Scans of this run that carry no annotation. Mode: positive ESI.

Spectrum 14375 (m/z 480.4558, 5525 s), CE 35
+++ (50-100%):
462.363, 463.340
++ (10-50%):
138.942, 267.168, 323.105, 349.655, 350.364, 376.314, 380.305, 392.173, 393.379, 405.391, 418.204, 419.367, 420.340, 421.416, 422.873, 434.423, 445.338, 464.207
+ (0-10%):
225.072, 378.731

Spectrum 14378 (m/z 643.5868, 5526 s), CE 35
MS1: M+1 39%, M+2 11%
+++ (50-100%):
601.333, 626.330, 627.533
++ (10-50%):
296.274, 297.222, 367.262, 370.434, 481.573, 488.484, 531.096, 544.550, 557.683, 559.152, 563.141, 566.075, 573.093, 584.497, 585.679, 586.532, 587.644, 595.378, 607.920

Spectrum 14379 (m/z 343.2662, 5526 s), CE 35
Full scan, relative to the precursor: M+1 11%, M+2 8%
+++ (50-100%):
325.365
++ (10-50%):
324.749
+ (0-10%):
109.049, 111.088, 123.004, 137.066, 151.127, 165.007, 174.945, 177.169, 180.820, 189.143, 211.160, 247.259, 249.254, 255.132, 301.221, 307.308

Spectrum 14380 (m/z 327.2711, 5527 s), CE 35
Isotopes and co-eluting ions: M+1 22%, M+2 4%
+++ (50-100%):
310.237
+ (0-10%):
96.959, 129.151, 144.077, 155.017, 156.104, 158.205, 170.140, 172.997, 183.967, 199.114, 200.095, 213.205, 214.170, 228.177, 249.140, 250.290, 268.307, 282.315, 292.245, 297.274, 311.339

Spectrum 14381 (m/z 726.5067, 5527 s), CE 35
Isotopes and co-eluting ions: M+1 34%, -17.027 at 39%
+++ (50-100%):
597.479
++ (10-50%):
451.729, 577.713, 612.334, 648.561, 663.781, 664.440, 666.680, 691.055, 707.935, 708.812, 709.535
+ (0-10%):
297.106, 304.150, 406.969, 408.370, 495.411, 497.589, 553.547, 621.702, 631.865, 689.958

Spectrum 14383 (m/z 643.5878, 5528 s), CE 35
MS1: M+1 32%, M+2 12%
+++ (50-100%):
626.656
++ (10-50%):
278.921, 339.187, 381.260, 430.338, 443.311, 447.182, 456.503, 512.343, 513.395, 549.016, 555.209, 577.460, 584.466, 600.495, 609.223, 627.594
+ (0-10%):
418.491, 491.490, 514.493, 535.463, 544.508

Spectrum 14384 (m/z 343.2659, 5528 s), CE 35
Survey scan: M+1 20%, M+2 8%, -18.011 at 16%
+++ (50-100%):
325.357
++ (10-50%):
324.662
+ (0-10%):
108.966, 123.005, 137.119, 147.191, 175.056, 183.056, 189.135, 196.903, 211.119, 225.118, 247.088, 255.195, 269.145, 283.195, 301.213, 307.314, 315.185, 326.288

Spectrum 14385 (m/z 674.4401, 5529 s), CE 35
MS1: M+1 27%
+++ (50-100%):
656.568, 657.451
++ (10-50%):
317.840, 355.105, 370.124, 382.237, 473.444, 531.663, 560.691, 570.400, 576.310, 580.605, 603.290, 614.467, 616.285, 630.059, 638.593, 639.217, 640.404, 642.181, 652.495, 655.586

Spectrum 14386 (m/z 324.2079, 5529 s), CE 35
+++ (50-100%):
268.224
+ (0-10%):
212.137, 306.393

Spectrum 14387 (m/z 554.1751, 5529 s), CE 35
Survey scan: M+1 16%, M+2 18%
+++ (50-100%):
493.357, 535.259, 536.150
++ (10-50%):
223.147, 292.200, 321.132, 323.282, 349.366, 353.265, 364.959, 367.725, 381.429, 421.257, 423.253, 451.340, 465.361, 468.254, 494.415, 495.396, 509.446, 517.287, 537.551

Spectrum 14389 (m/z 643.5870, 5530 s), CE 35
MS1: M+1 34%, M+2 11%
+++ (50-100%):
609.006, 626.255
++ (10-50%):
212.985, 267.282, 275.096, 334.717, 355.366, 379.373, 425.149, 445.227, 451.375, 526.313, 559.448, 566.456, 577.009, 587.153, 594.774, 595.851, 598.514, 600.593, 608.098, 627.249

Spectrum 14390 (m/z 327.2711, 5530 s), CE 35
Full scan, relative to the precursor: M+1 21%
+++ (50-100%):
311.311
++ (10-50%):
183.119, 250.953, 252.997, 255.035, 297.117, 310.671
+ (0-10%):
123.036, 125.024, 155.147, 156.146, 158.941, 171.033, 174.887, 181.140, 196.807, 229.149, 249.192, 271.218, 283.172, 287.819, 301.164

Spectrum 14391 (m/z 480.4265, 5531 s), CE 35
+++ (50-100%):
462.393, 463.177
++ (10-50%):
153.075, 165.013, 221.278, 238.243, 291.158, 297.317, 309.350, 312.053, 322.218, 359.071, 366.323, 386.727, 388.115, 392.243, 393.783, 405.125, 421.448, 422.368, 434.118, 437.087

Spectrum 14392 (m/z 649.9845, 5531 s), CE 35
+++ (50-100%):
631.421
++ (10-50%):
383.280, 403.311, 491.555, 507.660, 549.475, 561.490, 575.027, 587.580, 589.377, 590.112, 591.426, 593.312, 603.470, 632.483
+ (0-10%):
265.305, 363.225, 427.207, 433.159, 477.406, 519.381, 588.723

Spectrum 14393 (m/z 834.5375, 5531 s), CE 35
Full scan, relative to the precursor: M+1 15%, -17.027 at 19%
+++ (50-100%):
313.243, 573.590, 591.279, 816.746, 817.350
++ (10-50%):
335.355, 539.304, 561.210, 572.978, 632.983, 781.077, 799.447
+ (0-10%):
331.127, 351.114, 426.151, 465.301, 531.598, 564.129, 590.577, 608.495, 672.675, 688.645

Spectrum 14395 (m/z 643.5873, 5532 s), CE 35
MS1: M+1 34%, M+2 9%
+++ (50-100%):
625.325
++ (10-50%):
195.163, 223.266, 270.951, 272.844, 293.112, 297.241, 321.358, 342.895, 355.364, 421.208, 455.291, 483.162, 495.478, 513.183, 555.324, 569.370, 583.493, 585.442, 598.730, 616.446, 623.339

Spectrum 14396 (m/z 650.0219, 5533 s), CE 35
+++ (50-100%):
435.316, 589.489, 631.604, 632.527
++ (10-50%):
279.093, 375.285, 389.252, 489.326, 491.219, 506.340, 517.395, 549.369, 561.442, 563.848, 575.158, 576.775, 590.497, 591.441, 593.450, 594.812, 613.382, 617.190

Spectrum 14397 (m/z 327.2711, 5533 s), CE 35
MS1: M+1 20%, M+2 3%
+++ (50-100%):
311.229
++ (10-50%):
183.117, 250.935, 252.998, 255.197
+ (0-10%):
122.913, 143.172, 157.159, 167.132, 171.165, 174.959, 181.190, 185.171, 186.986, 197.189, 214.097, 226.959, 249.240, 256.820, 283.004, 297.342, 312.143

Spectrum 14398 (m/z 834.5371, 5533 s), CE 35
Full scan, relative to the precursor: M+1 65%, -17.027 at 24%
+++ (50-100%):
313.265, 573.459, 591.420, 817.134
++ (10-50%):
335.234, 465.238, 519.203, 539.299, 561.120, 574.218, 781.409, 799.350, 815.677
+ (0-10%):
261.128, 291.861, 317.206, 353.306, 495.373, 518.493, 588.501, 716.835, 760.495

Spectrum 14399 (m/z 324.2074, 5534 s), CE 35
+++ (50-100%):
268.163
+ (0-10%):
212.004, 306.204

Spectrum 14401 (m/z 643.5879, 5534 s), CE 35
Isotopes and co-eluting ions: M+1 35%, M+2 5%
+++ (50-100%):
625.495
++ (10-50%):
188.850, 281.241, 297.151, 337.195, 353.269, 369.354, 407.107, 411.120, 423.293, 435.351, 463.193, 465.053, 484.933, 513.258, 567.494, 569.355, 572.711, 583.395, 584.299, 594.427, 597.481

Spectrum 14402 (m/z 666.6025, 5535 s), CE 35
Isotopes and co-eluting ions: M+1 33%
+++ (50-100%):
649.439
++ (10-50%):
253.129, 347.116, 349.322, 379.251, 381.306, 395.234, 421.314, 479.356, 495.274, 505.317, 523.400, 531.245, 535.258, 537.578, 575.444, 593.407, 607.450, 609.415, 610.540, 635.486, 650.481

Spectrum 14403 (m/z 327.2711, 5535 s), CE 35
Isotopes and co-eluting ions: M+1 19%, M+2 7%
+++ (50-100%):
311.341
++ (10-50%):
180.986, 183.053, 250.907, 252.939, 255.130, 283.265, 293.345, 310.725
+ (0-10%):
123.071, 136.027, 137.037, 145.013, 174.831, 197.070, 215.075, 217.030, 239.022, 269.293, 297.136, 300.967, 309.142

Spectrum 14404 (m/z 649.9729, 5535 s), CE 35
+++ (50-100%):
589.567, 631.425
++ (10-50%):
197.013, 375.214, 435.367, 443.261, 463.356, 475.320, 519.418, 531.743, 559.427, 561.468, 562.565, 587.778, 591.566, 592.431, 593.383, 601.363, 603.321, 605.489, 614.526, 632.374

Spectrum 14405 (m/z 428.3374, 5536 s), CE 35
+++ (50-100%):
410.422
++ (10-50%):
223.242, 270.066, 278.221, 283.112, 296.189, 297.129, 315.148, 328.145, 354.379, 361.370, 368.252, 370.282, 379.396, 382.270, 392.120, 393.226, 409.742, 411.371
+ (0-10%):
295.348, 325.204, 354.980

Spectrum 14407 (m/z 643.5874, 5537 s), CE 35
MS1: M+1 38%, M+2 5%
+++ (50-100%):
583.409, 585.594, 625.386
++ (10-50%):
327.307, 337.065, 339.303, 355.174, 372.381, 395.255, 399.434, 421.062, 427.298, 439.221, 455.051, 457.400, 495.156, 513.352, 569.213, 607.413, 608.363, 611.193, 626.414

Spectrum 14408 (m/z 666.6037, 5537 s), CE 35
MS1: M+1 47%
+++ (50-100%):
649.305
++ (10-50%):
271.134, 281.071, 295.261, 337.363, 351.208, 353.226, 363.243, 365.335, 419.404, 421.104, 423.258, 435.909, 437.471, 495.353, 534.084, 537.594, 579.518, 607.325, 609.315, 620.988, 650.431

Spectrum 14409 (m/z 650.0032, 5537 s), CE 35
+++ (50-100%):
589.402, 631.414
++ (10-50%):
255.189, 393.144, 419.059, 433.198, 457.290, 517.286, 519.343, 531.568, 533.482, 535.416, 549.407, 561.553, 562.525, 575.373, 591.331, 592.400, 593.334, 605.652, 613.290, 632.347

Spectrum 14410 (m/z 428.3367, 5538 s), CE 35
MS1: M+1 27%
+++ (50-100%):
410.314
++ (10-50%):
173.115, 223.044, 237.766, 252.244, 267.223, 296.228, 297.285, 336.357, 354.327, 357.239, 365.350, 369.264, 370.318, 379.297, 388.028, 392.699, 393.477, 397.240, 411.306
+ (0-10%):
279.119, 412.271

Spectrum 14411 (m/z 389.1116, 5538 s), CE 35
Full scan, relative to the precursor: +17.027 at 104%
+++ (50-100%):
136.982, 269.206, 331.279, 360.365, 371.449
++ (10-50%):
134.915, 135.955, 209.156, 225.108, 245.222, 255.101, 257.256, 278.760, 296.159, 296.926, 314.018, 315.184, 329.149, 333.303, 353.145, 354.314, 368.315

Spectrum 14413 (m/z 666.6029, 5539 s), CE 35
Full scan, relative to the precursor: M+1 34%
+++ (50-100%):
648.501
++ (10-50%):
311.378, 433.526, 438.056, 536.217, 577.284, 606.365, 631.200, 649.449
+ (0-10%):
270.996, 274.067, 345.139, 423.721, 461.890, 498.544, 507.253, 520.502, 578.382, 579.641, 590.476, 621.837, 632.445

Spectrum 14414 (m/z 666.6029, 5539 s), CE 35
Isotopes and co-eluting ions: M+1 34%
+++ (50-100%):
649.387
++ (10-50%):
249.240, 305.233, 365.162, 377.325, 407.370, 417.228, 481.246, 493.373, 497.157, 519.397, 535.301, 561.483, 579.301, 593.306, 605.306, 607.209, 609.333, 618.470, 631.679, 633.314, 635.448

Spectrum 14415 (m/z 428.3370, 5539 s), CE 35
+++ (50-100%):
397.167, 410.200, 410.827
++ (10-50%):
211.958, 256.070, 268.047, 284.212, 305.151, 328.731, 336.249, 337.267, 340.410, 361.246, 365.144, 368.430, 370.242, 378.991, 381.340, 387.232, 393.142, 402.473, 413.453

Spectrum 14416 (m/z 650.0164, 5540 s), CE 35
+++ (50-100%):
589.565, 631.468, 632.443
++ (10-50%):
335.110, 405.380, 419.291, 423.311, 431.271, 459.392, 475.912, 477.382, 491.159, 505.283, 515.706, 519.325, 531.503, 561.168, 562.280, 575.536, 587.568, 593.278, 621.428

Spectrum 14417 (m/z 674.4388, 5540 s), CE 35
+++ (50-100%):
656.402
++ (10-50%):
382.374, 391.965, 421.173, 436.487, 445.048, 449.004, 483.833, 499.402, 559.463, 579.318, 585.587, 593.297, 603.399, 612.653, 630.513, 638.284, 639.432, 642.285, 643.269, 655.469, 657.507

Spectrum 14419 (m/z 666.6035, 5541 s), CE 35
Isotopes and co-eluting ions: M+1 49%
+++ (50-100%):
631.178, 648.519, 649.669
++ (10-50%):
325.220, 358.896, 378.349, 381.208, 391.060, 422.385, 478.353, 509.598, 510.521, 537.313, 546.335, 555.111, 565.441, 578.422, 592.352, 606.470, 610.300, 621.408, 625.537

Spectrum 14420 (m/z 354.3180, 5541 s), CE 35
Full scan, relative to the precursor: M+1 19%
+++ (50-100%):
313.115, 336.304
++ (10-50%):
331.080
+ (0-10%):
117.026, 129.030, 131.070, 236.922, 266.251, 280.224, 293.145, 295.217, 296.330, 318.182, 319.032, 326.672, 337.286

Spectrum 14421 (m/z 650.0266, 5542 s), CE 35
+++ (50-100%):
631.470
++ (10-50%):
461.283, 475.536, 477.299, 561.523, 575.474, 589.491, 590.832, 632.625
+ (0-10%):
253.280, 332.657, 419.230, 433.459, 491.521, 509.380, 519.492, 562.560, 591.664, 592.666, 603.415, 605.410, 614.382

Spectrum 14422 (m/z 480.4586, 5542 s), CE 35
+++ (50-100%):
462.481
++ (10-50%):
229.059, 253.192, 335.379, 337.119, 365.279, 406.445, 420.189, 423.326, 434.392, 438.319, 463.446
+ (0-10%):
201.038, 223.181, 237.804, 252.273, 306.267, 378.268, 419.258, 448.499, 452.425, 464.229

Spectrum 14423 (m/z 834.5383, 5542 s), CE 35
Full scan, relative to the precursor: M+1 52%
+++ (50-100%):
573.506, 590.985, 817.297
++ (10-50%):
313.262, 335.413, 539.455, 561.079, 589.279, 591.660, 665.196, 744.848, 781.659, 799.254, 815.967
+ (0-10%):
260.927, 387.039, 410.152, 461.466, 465.353, 593.239, 597.115, 703.328

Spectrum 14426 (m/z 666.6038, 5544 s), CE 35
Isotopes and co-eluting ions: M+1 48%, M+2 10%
+++ (50-100%):
648.320
++ (10-50%):
281.115, 419.398, 435.091, 436.424, 447.254, 449.120, 532.838, 534.945, 553.375, 578.252, 586.836, 599.242, 605.411, 606.627, 607.574, 609.587, 613.296, 630.563, 634.573, 649.185, 664.337

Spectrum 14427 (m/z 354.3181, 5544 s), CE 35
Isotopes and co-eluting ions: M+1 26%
+++ (50-100%):
313.318, 336.279
++ (10-50%):
295.250, 331.141
+ (0-10%):
110.929, 183.080, 190.042, 242.180, 267.046, 278.071, 291.188, 294.208, 296.302, 298.327, 318.199, 323.267, 337.194, 337.924

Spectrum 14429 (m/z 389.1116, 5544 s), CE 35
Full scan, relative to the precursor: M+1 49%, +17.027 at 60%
+++ (50-100%):
360.318, 371.198
++ (10-50%):
123.077, 135.023, 135.887, 137.007, 199.126, 208.892, 227.155, 261.218, 297.158, 301.140, 345.208, 353.360, 361.360
+ (0-10%):
148.866, 171.069, 177.173, 193.005, 264.260, 337.723, 372.061

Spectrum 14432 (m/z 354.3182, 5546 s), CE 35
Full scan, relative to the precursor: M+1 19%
+++ (50-100%):
313.196, 336.281
++ (10-50%):
331.118
+ (0-10%):
111.052, 128.971, 242.065, 251.132, 260.161, 278.197, 295.121, 296.042, 318.322, 330.394, 354.321

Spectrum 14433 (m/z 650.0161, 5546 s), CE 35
+++ (50-100%):
589.452, 631.307
++ (10-50%):
309.186, 313.292, 403.385, 419.479, 449.534, 461.338, 477.167, 493.554, 503.126, 519.338, 549.523, 561.481, 575.308, 585.008, 590.531, 591.590, 603.799, 604.710, 613.492, 632.352

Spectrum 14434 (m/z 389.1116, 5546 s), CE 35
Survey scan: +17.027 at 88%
+++ (50-100%):
134.979, 136.973, 360.415, 371.271
++ (10-50%):
120.024, 125.158, 135.977, 151.997, 170.966, 235.293, 240.991, 256.136, 275.240, 301.237, 315.090, 317.281, 326.371, 345.160, 353.346, 357.419, 361.170, 372.292

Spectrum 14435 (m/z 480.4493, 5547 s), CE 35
+++ (50-100%):
393.355, 422.778, 462.437, 463.309
++ (10-50%):
252.050, 264.118, 294.230, 322.169, 335.331, 337.374, 352.302, 359.113, 361.053, 371.384, 378.261, 392.279, 405.334, 406.333, 420.397, 421.262, 424.457, 437.111

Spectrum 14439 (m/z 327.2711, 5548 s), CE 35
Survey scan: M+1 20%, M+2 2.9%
+++ (50-100%):
310.221
+ (0-10%):
97.014, 129.044, 130.005, 143.034, 144.158, 155.127, 199.035, 200.098, 213.183, 214.254, 226.047, 227.195, 228.190, 249.136, 250.289, 254.127, 268.279, 282.338, 292.317, 297.172, 311.069

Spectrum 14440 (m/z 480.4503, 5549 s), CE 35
+++ (50-100%):
462.341, 463.224
++ (10-50%):
279.137, 291.225, 295.221, 322.820, 384.105, 407.131, 419.318, 420.263, 421.315, 422.378, 434.376, 436.469, 439.341, 448.520
+ (0-10%):
251.056, 392.300, 427.478, 437.263, 439.965, 450.422

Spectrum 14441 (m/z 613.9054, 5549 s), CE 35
+++ (50-100%):
595.374
++ (10-50%):
237.057, 239.127, 255.297, 295.175, 370.364, 383.226, 407.264, 411.006, 425.398, 467.189, 472.687, 481.404, 483.467, 497.329, 525.369, 551.628, 553.537, 577.305, 578.491, 581.308, 596.303

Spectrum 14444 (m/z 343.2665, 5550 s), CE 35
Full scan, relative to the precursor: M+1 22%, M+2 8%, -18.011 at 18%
+++ (50-100%):
325.279
+ (0-10%):
108.944, 111.088, 123.067, 137.040, 150.972, 169.057, 175.074, 181.079, 183.110, 185.016, 193.085, 247.248, 249.157, 255.114, 268.986, 301.152, 307.268, 324.328

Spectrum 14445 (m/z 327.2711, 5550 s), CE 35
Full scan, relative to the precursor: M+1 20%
+++ (50-100%):
310.153
+ (0-10%):
97.093, 112.117, 128.991, 130.093, 137.092, 146.139, 158.124, 183.061, 185.212, 200.090, 213.155, 214.145, 227.131, 228.009, 249.054, 250.183, 254.201, 279.324, 292.217, 297.126, 311.053

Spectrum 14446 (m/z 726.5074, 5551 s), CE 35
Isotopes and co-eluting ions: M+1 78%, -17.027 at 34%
+++ (50-100%):
597.450, 690.736, 709.018
++ (10-50%):
292.207, 352.029, 383.160, 448.415, 520.541, 523.057, 552.484, 568.332, 594.534, 636.437, 637.121, 638.679, 651.188, 666.379, 673.405, 675.990, 692.454, 695.536, 707.786

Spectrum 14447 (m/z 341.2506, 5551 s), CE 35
+++ (50-100%):
323.261
+ (0-10%):
120.968, 135.040, 143.047, 159.069, 169.001, 173.111, 183.126, 193.011, 197.088, 209.112, 211.054, 222.997, 247.266, 253.218, 279.013, 281.257, 283.350, 295.029, 299.353, 305.309, 313.298

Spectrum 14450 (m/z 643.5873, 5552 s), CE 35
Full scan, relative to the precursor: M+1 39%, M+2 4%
+++ (50-100%):
608.682, 626.503, 627.384
++ (10-50%):
267.143, 335.388, 375.210, 381.245, 393.368, 438.400, 459.530, 479.294, 486.413, 497.407, 520.460, 532.418, 555.046, 557.387, 580.964, 591.460, 598.169, 609.415, 621.405

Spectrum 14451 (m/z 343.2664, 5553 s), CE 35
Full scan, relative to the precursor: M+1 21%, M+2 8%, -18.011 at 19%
+++ (50-100%):
325.250
+ (0-10%):
109.066, 110.898, 123.091, 137.121, 151.171, 154.857, 175.037, 211.135, 247.149, 249.293, 254.982, 266.224, 283.291, 297.271, 301.277, 307.345, 326.213

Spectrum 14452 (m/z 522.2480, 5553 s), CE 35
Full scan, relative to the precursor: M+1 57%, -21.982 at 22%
+++ (50-100%):
462.143, 504.461, 505.301
++ (10-50%):
336.205, 379.774, 419.504, 434.343, 448.298, 460.827, 463.336, 464.504, 486.305, 503.408
+ (0-10%):
272.162, 328.172, 332.205, 421.034, 423.105, 451.442, 477.428, 478.402, 481.354

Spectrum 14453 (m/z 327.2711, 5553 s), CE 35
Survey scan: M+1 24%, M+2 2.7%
+++ (50-100%):
310.175
+ (0-10%):
123.005, 128.915, 130.032, 143.001, 145.862, 155.051, 171.159, 198.033, 200.143, 213.250, 214.167, 227.245, 228.136, 250.274, 268.010, 282.135, 292.146, 297.224, 300.366, 309.185, 311.214

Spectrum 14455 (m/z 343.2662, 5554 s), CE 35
+++ (50-100%):
325.244
+ (0-10%):
109.028, 111.008, 123.050, 134.968, 137.031, 151.129, 165.124, 175.190, 179.108, 183.065, 211.164, 225.006, 247.176, 249.208, 255.047, 297.179, 301.214, 307.236, 326.193

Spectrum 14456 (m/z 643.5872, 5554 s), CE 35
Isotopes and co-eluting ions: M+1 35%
+++ (50-100%):
549.632, 609.053, 626.348, 627.291
++ (10-50%):
222.990, 292.997, 337.255, 384.231, 391.372, 423.250, 437.299, 447.349, 466.434, 524.708, 555.302, 556.336, 566.725, 570.412, 578.106, 598.275, 600.912, 602.623

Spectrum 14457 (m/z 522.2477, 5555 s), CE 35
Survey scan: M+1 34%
+++ (50-100%):
505.133
++ (10-50%):
459.517, 461.342, 462.393, 463.239, 503.361, 504.276
+ (0-10%):
263.089, 271.269, 282.845, 295.264, 298.358, 316.270, 345.138, 353.346, 361.103, 363.310, 460.384, 463.981, 476.490, 486.290, 506.047

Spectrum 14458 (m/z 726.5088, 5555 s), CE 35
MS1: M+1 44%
+++ (50-100%):
597.462, 673.406, 708.597
++ (10-50%):
238.113, 273.286, 279.308, 318.067, 473.376, 482.378, 532.757, 552.565, 580.209, 581.392, 594.012, 641.672, 646.613, 666.486, 668.498, 690.667, 691.755, 707.329, 709.363

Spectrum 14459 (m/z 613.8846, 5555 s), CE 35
+++ (50-100%):
351.285, 595.363
++ (10-50%):
239.117, 253.064, 323.262, 349.307, 353.138, 365.307, 367.256, 408.319, 411.216, 413.354, 476.512, 525.292, 539.283, 546.032, 553.663, 555.300, 556.432, 560.509, 577.408, 596.473

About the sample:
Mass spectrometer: LTQ-FT (Thermo Fisher Scientific)
Sample: blank injection
Project: LC-MS analysis of parsley
Repository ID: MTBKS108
